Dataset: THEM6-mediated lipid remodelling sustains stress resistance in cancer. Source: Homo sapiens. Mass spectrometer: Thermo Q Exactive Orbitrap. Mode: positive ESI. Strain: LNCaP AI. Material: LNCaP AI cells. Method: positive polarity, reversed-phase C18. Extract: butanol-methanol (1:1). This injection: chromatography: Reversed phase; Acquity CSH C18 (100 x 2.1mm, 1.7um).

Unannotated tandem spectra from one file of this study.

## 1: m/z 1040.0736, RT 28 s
| m/z | rel. int. |
|---|---|
| 441.2693 | 100 |
| 615.5892 | 72 |
| 679.4102 | 70 |
| 723.4499 | 68 |
| 759.2509 | 67 |
| 943.3918 | 78 |

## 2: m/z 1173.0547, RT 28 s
| m/z | rel. int. |
|---|---|
| 408.8524 | 84 |
| 529.3353 | 94 |
| 671.2286 | 96 |
| 1146.6957 | 100 |

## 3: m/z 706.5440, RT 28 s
| m/z | rel. int. |
|---|---|
| 415.2513 | 63 |
| 459.2851 | 59 |
| 479.0758 | 55 |
| 547.3336 | 65 |
| 635.3941 | 100 |
| 650.3834 | 61 |
| 652.4193 | 62 |

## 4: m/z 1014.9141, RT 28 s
| m/z | rel. int. |
|---|---|
| 415.2536 | 34 |
| 441.2727 | 100 |
| 458.2957 | 31 |
| 485.2975 | 43 |
| 503.3130 | 38 |
| 529.3211 | 31 |
| 543.8512 | 29 |
| 705.4298 | 35 |
| 766.4910 | 53 |
| 854.5237 | 42 |
| 986.6166 | 41 |

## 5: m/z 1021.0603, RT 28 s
| m/z | rel. int. |
|---|---|
| 415.2604 | 55 |
| 441.2728 | 100 |
| 635.3915 | 87 |
| 766.4814 | 83 |
| 864.0298 | 71 |

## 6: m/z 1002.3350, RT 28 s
| m/z | rel. int. |
|---|---|
| 428.8749 | 45 |
| 441.2704 | 100 |
| 442.6672 | 44 |
| 485.2951 | 74 |
| 502.5070 | 46 |
| 503.3063 | 43 |
| 529.3204 | 51 |
| 573.3498 | 48 |
| 674.3881 | 54 |
| 723.4377 | 59 |
| 855.5274 | 62 |
| 943.5739 | 88 |
| 1000.3427 | 54 |

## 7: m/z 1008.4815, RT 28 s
| m/z | rel. int. |
|---|---|
| 441.2737 | 86 |
| 458.2944 | 81 |
| 459.2825 | 100 |
| 480.2973 | 70 |
| 502.3240 | 76 |
| 503.3094 | 65 |
| 573.3464 | 90 |
| 617.3843 | 71 |
| 635.4002 | 67 |
| 828.5244 | 76 |
| 854.5406 | 80 |
| 899.5613 | 68 |
| 986.6240 | 78 |

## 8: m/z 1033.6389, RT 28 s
| m/z | rel. int. |
|---|---|
| 414.2759 | 56 |
| 415.2552 | 95 |
| 441.2701 | 76 |
| 485.2968 | 100 |
| 502.3253 | 58 |
| 503.3110 | 63 |
| 546.3488 | 67 |
| 547.3284 | 71 |
| 573.3555 | 58 |
| 590.3820 | 66 |
| 766.4769 | 80 |
| 810.5129 | 57 |
| 899.5469 | 67 |
| 942.5802 | 95 |
| 943.5682 | 58 |
| 986.6125 | 91 |
| 1004.6292 | 97 |
| 1031.6365 | 79 |

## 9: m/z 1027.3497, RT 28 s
| m/z | rel. int. |
|---|---|
| 414.2701 | 93 |
| 441.2708 | 100 |
| 458.2988 | 82 |
| 459.2840 | 65 |
| 485.2982 | 79 |
| 503.3119 | 75 |
| 529.3231 | 99 |
| 590.3835 | 64 |
| 591.3685 | 67 |
| 661.4122 | 85 |
| 740.4622 | 62 |
| 854.5372 | 81 |
| 898.5563 | 83 |
| 900.3878 | 69 |
| 900.5671 | 71 |
| 942.5908 | 82 |
| 960.5867 | 83 |
| 987.1168 | 70 |

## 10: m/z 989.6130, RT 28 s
| m/z | rel. int. |
|---|---|
| 414.2721 | 51 |
| 415.2577 | 91 |
| 441.2709 | 100 |
| 459.2845 | 48 |
| 502.3263 | 35 |
| 503.3145 | 37 |
| 529.3235 | 89 |
| 546.3488 | 43 |
| 590.3762 | 37 |
| 591.3634 | 38 |
| 678.4271 | 39 |
| 696.4310 | 34 |
| 705.4323 | 41 |
| 767.4721 | 40 |
| 787.4982 | 32 |
| 872.5372 | 37 |
| 898.5598 | 52 |
| 965.6097 | 33 |

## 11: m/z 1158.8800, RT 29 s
| m/z | rel. int. |
|---|---|
| 414.2726 | 70 |
| 415.2533 | 66 |
| 441.2705 | 100 |
| 458.2973 | 86 |
| 485.3031 | 78 |
| 529.3177 | 60 |
| 617.3745 | 80 |
| 648.2797 | 66 |
| 678.4351 | 76 |
| 691.3250 | 76 |
| 1092.6654 | 81 |

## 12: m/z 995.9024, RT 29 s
| m/z | rel. int. |
|---|---|
| 441.2742 | 58 |
| 458.2960 | 47 |
| 459.2859 | 72 |
| 502.3203 | 69 |
| 547.3372 | 74 |
| 591.3680 | 63 |
| 653.1607 | 46 |
| 855.5295 | 53 |
| 872.5533 | 51 |
| 987.6034 | 100 |

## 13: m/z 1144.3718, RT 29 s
| m/z | rel. int. |
|---|---|
| 415.2580 | 71 |
| 466.1484 | 70 |
| 526.4581 | 68 |
| 590.3775 | 85 |
| 661.3992 | 100 |
| 678.4285 | 93 |
| 681.6685 | 85 |
| 723.4337 | 90 |
| 778.4506 | 75 |
| 819.2864 | 82 |
| 855.4949 | 80 |
| 858.0319 | 79 |

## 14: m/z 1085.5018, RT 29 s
| m/z | rel. int. |
|---|---|
| 414.2705 | 52 |
| 415.2545 | 39 |
| 441.2704 | 100 |
| 485.2964 | 41 |
| 503.3135 | 51 |
| 678.4320 | 41 |
| 705.4225 | 40 |
| 749.4457 | 46 |
| 766.4714 | 39 |
| 810.5267 | 42 |
| 811.5043 | 41 |
| 854.5343 | 45 |
| 898.5707 | 51 |
| 899.5513 | 44 |
| 942.5931 | 56 |
| 986.6317 | 41 |
| 987.6167 | 54 |
| 1030.6382 | 52 |

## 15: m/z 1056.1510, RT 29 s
| m/z | rel. int. |
|---|---|
| 415.2562 | 86 |
| 441.2704 | 100 |
| 458.2959 | 86 |
| 485.2982 | 38 |
| 503.3108 | 54 |
| 529.3235 | 34 |
| 573.3533 | 38 |
| 590.3839 | 41 |
| 617.3797 | 36 |
| 634.3978 | 35 |
| 661.3966 | 39 |
| 766.4828 | 34 |
| 784.5035 | 42 |
| 872.5469 | 39 |
| 960.5930 | 44 |
| 986.6155 | 49 |
| 1030.6410 | 46 |
| 1031.6270 | 87 |

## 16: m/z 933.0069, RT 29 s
| m/z | rel. int. |
|---|---|
| 415.2541 | 41 |
| 441.2729 | 100 |
| 458.2952 | 31 |
| 459.2831 | 31 |
| 485.2984 | 31 |
| 503.3145 | 40 |
| 547.3364 | 49 |
| 591.3689 | 39 |
| 608.3882 | 36 |
| 635.3925 | 38 |
| 696.4402 | 40 |
| 766.4789 | 36 |
| 767.4730 | 38 |
| 793.4807 | 28 |
| 828.5153 | 32 |
| 829.5262 | 31 |
| 854.5369 | 41 |
| 898.5617 | 29 |

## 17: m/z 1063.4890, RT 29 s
| m/z | rel. int. |
|---|---|
| 414.2717 | 34 |
| 415.2540 | 31 |
| 441.2717 | 100 |
| 502.3274 | 30 |
| 503.3110 | 32 |
| 546.3533 | 34 |
| 608.3875 | 30 |
| 766.4858 | 38 |
| 811.5027 | 30 |
| 836.9276 | 30 |
| 855.5320 | 35 |
| 898.5586 | 32 |
| 942.5963 | 77 |
| 960.6006 | 46 |
| 986.6077 | 41 |
| 987.6120 | 30 |
| 1031.6460 | 44 |
| 1048.6396 | 42 |

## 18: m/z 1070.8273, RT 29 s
| m/z | rel. int. |
|---|---|
| 414.2699 | 35 |
| 441.2715 | 100 |
| 485.2999 | 38 |
| 502.3239 | 40 |
| 546.3473 | 46 |
| 573.3511 | 48 |
| 591.3622 | 35 |
| 749.4556 | 33 |
| 898.5604 | 37 |
| 899.5552 | 40 |
| 943.5989 | 31 |
| 986.6188 | 31 |
| 987.6202 | 44 |
| 1013.3830 | 30 |
| 1030.6378 | 46 |
| 1031.6527 | 33 |
| 1048.6489 | 44 |
| 1049.6466 | 32 |

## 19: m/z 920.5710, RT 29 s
| m/z | rel. int. |
|---|---|
| 414.2657 | 26 |
| 415.2572 | 89 |
| 423.2641 | 35 |
| 441.2722 | 100 |
| 458.2997 | 31 |
| 459.2860 | 37 |
| 503.3099 | 36 |
| 530.3286 | 23 |
| 546.3477 | 24 |
| 547.3434 | 26 |
| 564.3544 | 34 |
| 571.3394 | 26 |
| 590.3751 | 33 |
| 608.3919 | 23 |
| 723.4474 | 43 |
| 767.4722 | 24 |
| 898.5657 | 40 |
| 916.5908 | 29 |

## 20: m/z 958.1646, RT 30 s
| m/z | rel. int. |
|---|---|
| 441.2725 | 69 |
| 459.2893 | 68 |
| 485.2990 | 100 |
| 573.3545 | 62 |
| 591.3820 | 47 |
| 608.2889 | 47 |
| 664.0654 | 55 |
| 678.4340 | 73 |
| 714.6646 | 51 |
| 722.4560 | 64 |
| 766.4816 | 51 |
| 767.4785 | 63 |
| 810.4937 | 62 |
| 855.5251 | 56 |
| 872.5299 | 61 |

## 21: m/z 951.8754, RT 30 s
| m/z | rel. int. |
|---|---|
| 414.2712 | 40 |
| 415.2538 | 41 |
| 441.2731 | 44 |
| 459.2839 | 33 |
| 485.3001 | 57 |
| 503.3087 | 37 |
| 547.3246 | 32 |
| 590.3803 | 33 |
| 591.3719 | 38 |
| 634.4036 | 43 |
| 635.3892 | 49 |
| 722.4549 | 32 |
| 767.4807 | 100 |
| 834.6173 | 35 |
| 886.1584 | 33 |
| 899.5547 | 48 |
| 916.5745 | 42 |
| 943.5736 | 36 |

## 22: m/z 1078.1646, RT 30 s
| m/z | rel. int. |
|---|---|
| 441.2723 | 100 |
| 459.2820 | 48 |
| 485.2934 | 78 |
| 503.3158 | 42 |
| 529.3206 | 54 |
| 573.3505 | 48 |
| 591.3704 | 37 |
| 678.4287 | 36 |
| 705.4369 | 37 |
| 723.4431 | 42 |
| 766.4819 | 47 |
| 810.5084 | 36 |
| 916.5676 | 41 |
| 942.5804 | 47 |
| 960.6016 | 50 |
| 987.5986 | 45 |
| 1030.6476 | 50 |
| 1074.6605 | 43 |

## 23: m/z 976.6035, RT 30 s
| m/z | rel. int. |
|---|---|
| 415.2589 | 40 |
| 441.2728 | 100 |
| 485.2982 | 32 |
| 538.6726 | 25 |
| 591.3745 | 32 |
| 688.2262 | 31 |
| 775.1887 | 28 |
| 810.5101 | 53 |
| 828.5126 | 31 |
| 960.6135 | 37 |

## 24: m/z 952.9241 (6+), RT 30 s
| m/z | rel. int. |
|---|---|
| 397.2441 | 100 |
| 502.3237 | 41 |
| 503.3041 | 51 |
| 540.3605 | 39 |
| 787.0090 | 55 |
| 960.5906 | 56 |
| 1063.6965 | 54 |
| 1102.3313 | 58 |
| 1181.7494 | 59 |
| 1420.9366 | 56 |
| 2126.5217 | 66 |

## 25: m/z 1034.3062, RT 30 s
| m/z | rel. int. |
|---|---|
| 441.2737 | 100 |
| 458.2957 | 43 |
| 485.2955 | 48 |
| 529.3284 | 42 |
| 547.3447 | 41 |
| 573.3485 | 51 |
| 617.3766 | 48 |
| 635.3922 | 57 |
| 661.4011 | 41 |
| 676.4069 | 35 |
| 679.4153 | 40 |
| 723.4464 | 34 |
| 810.5170 | 33 |
| 811.4936 | 37 |
| 854.5362 | 34 |
| 916.5756 | 43 |
| 960.5967 | 39 |
| 987.6139 | 47 |

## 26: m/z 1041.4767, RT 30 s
| m/z | rel. int. |
|---|---|
| 441.2718 | 67 |
| 485.2929 | 66 |
| 573.3539 | 100 |
| 590.3781 | 90 |
| 591.3646 | 64 |
| 617.3692 | 86 |
| 635.3937 | 72 |
| 678.4285 | 69 |
| 679.4150 | 60 |
| 694.4166 | 60 |
| 855.5200 | 62 |
| 872.5460 | 66 |
| 916.5727 | 79 |
| 986.6161 | 76 |
| 987.6115 | 74 |
| 1004.6151 | 78 |
| 1031.6549 | 77 |
| 1041.4766 | 82 |

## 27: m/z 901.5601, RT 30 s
| m/z | rel. int. |
|---|---|
| 415.2553 | 39 |
| 441.2701 | 100 |
| 458.2994 | 42 |
| 459.2809 | 45 |
| 485.2999 | 36 |
| 503.3109 | 85 |
| 529.3230 | 32 |
| 547.3431 | 38 |
| 590.3756 | 37 |
| 591.3594 | 36 |
| 617.3751 | 35 |
| 722.4517 | 67 |
| 723.4398 | 35 |
| 766.4820 | 32 |
| 767.4631 | 28 |
| 811.4954 | 33 |
| 855.5214 | 35 |
| 899.5488 | 38 |

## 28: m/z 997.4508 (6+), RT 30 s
| m/z | rel. int. |
|---|---|
| 415.2553 | 81 |
| 441.2724 | 100 |
| 590.3819 | 66 |
| 635.3915 | 61 |
| 854.5347 | 73 |
| 872.5430 | 65 |
| 899.5595 | 60 |
| 952.1019 | 65 |
| 960.5888 | 67 |
| 987.5983 | 69 |
| 1075.6569 | 65 |
| 1118.6732 | 59 |
| 1285.0367 | 75 |
| 1294.7557 | 62 |
| 3336.9600 | 73 |
| 3389.1248 | 71 |
| 3405.4983 | 66 |
| 4107.7759 | 72 |

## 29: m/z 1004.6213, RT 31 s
| m/z | rel. int. |
|---|---|
| 415.2551 | 57 |
| 441.2717 | 100 |
| 459.2861 | 49 |
| 485.2980 | 74 |
| 547.8461 | 61 |
| 733.1494 | 63 |
| 784.4992 | 71 |
| 854.5449 | 80 |
| 898.5501 | 98 |
| 916.5596 | 70 |
| 943.5834 | 78 |
| 960.6067 | 73 |
| 986.6151 | 97 |
| 1004.6166 | 100 |

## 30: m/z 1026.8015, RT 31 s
| m/z | rel. int. |
|---|---|
| 441.2700 | 89 |
| 458.2987 | 66 |
| 459.2867 | 73 |
| 502.3244 | 64 |
| 529.3216 | 100 |
| 568.0246 | 64 |
| 573.3502 | 89 |
| 591.3812 | 62 |
| 635.3849 | 68 |
| 722.4677 | 64 |
| 723.4471 | 72 |
| 898.5579 | 86 |
| 980.9675 | 67 |
| 1004.6255 | 74 |

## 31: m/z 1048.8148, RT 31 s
| m/z | rel. int. |
|---|---|
| 414.2737 | 81 |
| 441.2714 | 100 |
| 458.2951 | 56 |
| 485.2951 | 63 |
| 547.3293 | 82 |
| 659.2819 | 62 |
| 898.5710 | 72 |

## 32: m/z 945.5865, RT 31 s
| m/z | rel. int. |
|---|---|
| 415.2565 | 66 |
| 441.2705 | 100 |
| 483.8339 | 37 |
| 529.3219 | 45 |
| 546.3524 | 42 |
| 547.3435 | 40 |
| 634.3956 | 63 |
| 635.3997 | 56 |
| 722.4468 | 58 |
| 723.4514 | 71 |
| 854.5356 | 93 |
| 898.5549 | 60 |
| 930.0944 | 52 |

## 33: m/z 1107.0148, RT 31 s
| m/z | rel. int. |
|---|---|
| 416.8105 | 83 |
| 441.2703 | 97 |
| 442.2772 | 77 |
| 550.6888 | 70 |
| 889.5380 | 84 |
| 942.5746 | 100 |

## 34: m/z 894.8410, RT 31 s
| m/z | rel. int. |
|---|---|
| 415.2562 | 81 |
| 432.2804 | 73 |
| 441.2728 | 78 |
| 458.2951 | 76 |
| 459.2826 | 80 |
| 503.3087 | 100 |
| 503.3838 | 49 |
| 546.3478 | 62 |
| 617.3823 | 68 |
| 683.7581 | 71 |
| 735.4774 | 51 |
| 767.4637 | 88 |
| 810.5049 | 60 |
| 829.5287 | 53 |
| 855.5366 | 89 |

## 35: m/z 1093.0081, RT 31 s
| m/z | rel. int. |
|---|---|
| 519.7285 | 64 |
| 541.7678 | 73 |
| 546.3445 | 94 |
| 978.2778 | 83 |
| 1048.6510 | 89 |
| 1075.6678 | 100 |

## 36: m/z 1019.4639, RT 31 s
| m/z | rel. int. |
|---|---|
| 414.2690 | 49 |
| 415.2562 | 64 |
| 441.2695 | 64 |
| 459.2804 | 63 |
| 485.2970 | 100 |
| 573.3561 | 66 |
| 828.5286 | 61 |
| 925.0770 | 81 |
| 960.5984 | 83 |

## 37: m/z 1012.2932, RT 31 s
| m/z | rel. int. |
|---|---|
| 441.2696 | 100 |
| 503.3116 | 69 |
| 617.3871 | 69 |
| 815.9809 | 84 |
| 960.5902 | 97 |

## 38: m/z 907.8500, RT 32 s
| m/z | rel. int. |
|---|---|
| 415.2528 | 60 |
| 441.2680 | 82 |
| 534.5062 | 65 |
| 810.5193 | 78 |
| 855.5280 | 100 |

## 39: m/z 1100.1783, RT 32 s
| m/z | rel. int. |
|---|---|
| 592.3758 | 87 |
| 634.4072 | 100 |
| 671.3026 | 79 |
| 674.3214 | 83 |

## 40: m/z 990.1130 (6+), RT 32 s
| m/z | rel. int. |
|---|---|
| 405.9900 | 54 |
| 408.9238 | 60 |
| 415.2560 | 65 |
| 477.2992 | 55 |
| 485.2971 | 70 |
| 514.8217 | 54 |
| 617.3741 | 71 |
| 669.3286 | 64 |
| 722.4539 | 62 |
| 854.5335 | 100 |
| 998.1899 | 65 |
| 1136.7028 | 96 |
| 1842.1002 | 86 |
| 3489.5488 | 89 |
| 3664.1929 | 96 |
| 3897.7390 | 78 |

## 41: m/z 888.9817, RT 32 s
| m/z | rel. int. |
|---|---|
| 414.2729 | 72 |
| 415.2523 | 100 |
| 513.3578 | 84 |
| 545.0820 | 84 |
| 679.4187 | 97 |
| 727.3088 | 99 |

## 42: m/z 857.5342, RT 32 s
| m/z | rel. int. |
|---|---|
| 402.8729 | 53 |
| 415.2540 | 100 |
| 548.3437 | 60 |

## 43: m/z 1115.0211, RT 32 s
| m/z | rel. int. |
|---|---|
| 439.2604 | 82 |
| 618.6516 | 95 |
| 873.2629 | 100 |

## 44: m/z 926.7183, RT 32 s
| m/z | rel. int. |
|---|---|
| 526.6816 | 86 |
| 547.3328 | 78 |
| 594.7628 | 100 |
| 641.4017 | 84 |
| 813.9458 | 94 |

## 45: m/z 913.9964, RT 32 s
| m/z | rel. int. |
|---|---|
| 453.1387 | 100 |
| 591.3625 | 100 |

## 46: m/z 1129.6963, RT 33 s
| m/z | rel. int. |
|---|---|
| 411.5860 | 68 |
| 441.4875 | 71 |
| 485.2990 | 100 |
| 550.3590 | 77 |
| 888.5880 | 85 |

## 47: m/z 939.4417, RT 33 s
| m/z | rel. int. |
|---|---|
| 413.0622 | 76 |
| 581.9905 | 97 |
| 594.3335 | 100 |
| 815.8052 | 97 |

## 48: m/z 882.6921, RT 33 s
| m/z | rel. int. |
|---|---|
| 504.8506 | 72 |
| 550.3850 | 71 |
| 604.8196 | 82 |
| 609.4727 | 79 |
| 777.7323 | 100 |

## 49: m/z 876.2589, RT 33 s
| m/z | rel. int. |
|---|---|
| 732.8530 | 100 |

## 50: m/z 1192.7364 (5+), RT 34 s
| m/z | rel. int. |
|---|---|
| 484.0438 | 63 |
| 4468.1890 | 100 |

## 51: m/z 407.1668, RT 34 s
| m/z | rel. int. |
|---|---|
| 73.0664 | 72 |
| 210.9994 | 90 |
| 279.7858 | 93 |
| 313.8060 | 100 |

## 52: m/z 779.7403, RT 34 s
| m/z | rel. int. |
|---|---|
| 610.5443 | 100 |

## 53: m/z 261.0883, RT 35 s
| m/z | rel. int. |
|---|---|
| 80.9482 | 4 |
| 82.9451 | 14 |
| 104.1071 | 4 |
| 104.9928 | 3 |
| 105.1109 | 2 |
| 220.0192 | 6 |
| 261.0894 | 100 |

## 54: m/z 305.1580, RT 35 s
| m/z | rel. int. |
|---|---|
| 120.0031 | 1 |
| 134.0194 | 1 |
| 148.0608 | 1 |
| 169.9866 | 1 |
| 177.0246 | 6 |
| 186.9125 | 3 |
| 244.8711 | 3 |
| 246.0193 | 3 |
| 246.8670 | 2 |
| 264.0823 | 1 |
| 305.1575 | 100 |

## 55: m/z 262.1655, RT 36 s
| m/z | rel. int. |
|---|---|
| 60.0811 | 3 |
| 85.0287 | 24 |
| 98.9502 | 2 |
| 134.0190 | 66 |
| 135.9779 | 3 |
| 145.0498 | 15 |
| 200.9796 | 3 |
| 221.0186 | 31 |
| 262.1655 | 100 |

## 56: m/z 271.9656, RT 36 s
| m/z | rel. int. |
|---|---|
| 214.0067 | 100 |
| 271.9653 | 17 |

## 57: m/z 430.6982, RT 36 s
| m/z | rel. int. |
|---|---|
| 90.9768 | 36 |
| 158.9644 | 60 |
| 226.9518 | 100 |

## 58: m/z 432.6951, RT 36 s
| m/z | rel. int. |
|---|---|
| 90.9770 | 17 |
| 104.1073 | 20 |
| 112.8958 | 5 |
| 158.9646 | 30 |
| 159.9676 | 9 |
| 160.0350 | 6 |
| 160.9691 | 5 |
| 198.9746 | 5 |
| 221.0192 | 19 |
| 226.9521 | 40 |
| 227.9554 | 16 |
| 228.0382 | 10 |
| 228.9556 | 22 |
| 260.8465 | 5 |
| 280.0924 | 85 |
| 296.0236 | 4 |
| 374.0371 | 100 |
| 375.0397 | 35 |

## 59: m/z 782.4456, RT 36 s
| m/z | rel. int. |
|---|---|
| 133.0861 | 51 |
| 232.8976 | 100 |
| 375.8617 | 58 |
| 466.1039 | 60 |
| 517.0331 | 60 |
| 645.9648 | 53 |

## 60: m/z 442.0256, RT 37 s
| m/z | rel. int. |
|---|---|
| 374.0377 | 100 |
| 396.0198 | 3 |

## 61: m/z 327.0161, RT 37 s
| m/z | rel. int. |
|---|---|
| 122.9247 | 12 |
| 191.0408 | 100 |

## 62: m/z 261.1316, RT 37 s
| m/z | rel. int. |
|---|---|
| 124.9229 | 9 |
| 135.0032 | 3 |
| 186.9120 | 3 |
| 192.9993 | 2 |
| 202.8862 | 14 |
| 220.0388 | 1 |
| 220.8974 | 3 |
| 261.1315 | 100 |

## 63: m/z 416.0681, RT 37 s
| m/z | rel. int. |
|---|---|
| 96.9225 | 3 |
| 104.1073 | 14 |
| 164.9304 | 4 |
| 220.8571 | 3 |
| 221.0188 | 36 |
| 280.0574 | 13 |
| 280.0923 | 100 |

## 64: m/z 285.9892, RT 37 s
| m/z | rel. int. |
|---|---|
| 80.9481 | 4 |
| 86.0968 | 2 |
| 120.0037 | 7 |
| 149.9936 | 58 |
| 150.0140 | 100 |
| 160.0339 | 5 |
| 168.9641 | 58 |
| 186.9119 | 2 |
| 190.9465 | 2 |
| 218.8590 | 2 |
| 226.9231 | 21 |
| 228.0379 | 76 |

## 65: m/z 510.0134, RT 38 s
| m/z | rel. int. |
|---|---|
| 112.8963 | 2 |
| 117.9527 | 2 |
| 374.0374 | 100 |
| 396.0191 | 13 |

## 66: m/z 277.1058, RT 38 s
| m/z | rel. int. |
|---|---|
| 82.9449 | 1 |
| 114.1554 | 1 |
| 122.9246 | 2 |
| 124.9229 | 7 |
| 130.0867 | 1 |
| 150.9767 | 1 |
| 164.9307 | 5 |
| 201.8474 | 1 |
| 202.8867 | 5 |
| 214.1660 | 1 |
| 218.8607 | 10 |
| 219.0839 | 2 |
| 277.1055 | 100 |

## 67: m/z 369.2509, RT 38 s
| m/z | rel. int. |
|---|---|
| 84.0810 | 7 |
| 96.9220 | 28 |
| 106.9509 | 6 |
| 148.8530 | 1 |
| 164.9305 | 5 |
| 189.9642 | 1 |
| 191.0398 | 1 |
| 232.8970 | 2 |
| 241.1556 | 5 |
| 242.0212 | 1 |
| 254.8994 | 2 |
| 276.2775 | 1 |
| 369.2502 | 100 |

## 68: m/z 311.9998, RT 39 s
| m/z | rel. int. |
|---|---|
| 86.0967 | 4 |
| 164.9301 | 7 |
| 168.9642 | 17 |
| 176.0091 | 4 |
| 176.0424 | 6 |
| 176.0657 | 9 |
| 184.9381 | 79 |
| 206.9195 | 3 |
| 228.0376 | 28 |
| 244.0116 | 100 |
| 252.9248 | 3 |
| 311.9995 | 4 |

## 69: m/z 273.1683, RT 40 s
| m/z | rel. int. |
|---|---|
| 273.1327 | 7 |
| 273.1675 | 100 |

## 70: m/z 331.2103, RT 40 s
| m/z | rel. int. |
|---|---|
| 53.9077 | 1 |
| 98.9843 | 1 |
| 188.1824 | 1 |
| 219.0829 | 1 |
| 262.8408 | 1 |
| 331.2095 | 100 |

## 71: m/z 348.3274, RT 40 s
| m/z | rel. int. |
|---|---|
| 86.0966 | 2 |
| 91.0547 | 2 |
| 104.1074 | 19 |
| 136.0624 | 2 |
| 164.9304 | 2 |
| 168.9639 | 3 |
| 198.9747 | 3 |
| 221.0189 | 29 |
| 228.0379 | 2 |
| 256.2634 | 3 |
| 270.9132 | 2 |
| 280.0926 | 98 |
| 281.0956 | 2 |
| 288.9226 | 2 |
| 348.3265 | 100 |

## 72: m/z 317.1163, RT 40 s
| m/z | rel. int. |
|---|---|
| 79.1105 | 8 |
| 161.0772 | 10 |
| 180.9045 | 93 |
| 196.8786 | 100 |
| 202.8861 | 16 |
| 228.0368 | 10 |
| 270.8732 | 13 |

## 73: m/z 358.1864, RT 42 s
| m/z | rel. int. |
|---|---|
| 175.1193 | 8 |
| 184.0737 | 100 |

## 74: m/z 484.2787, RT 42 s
| m/z | rel. int. |
|---|---|
| 58.0656 | 2 |
| 84.0809 | 3 |
| 175.9072 | 2 |
| 197.9287 | 2 |
| 220.0872 | 2 |
| 342.2742 | 2 |
| 351.2384 | 4 |
| 357.4402 | 2 |
| 460.8405 | 2 |
| 484.2773 | 100 |
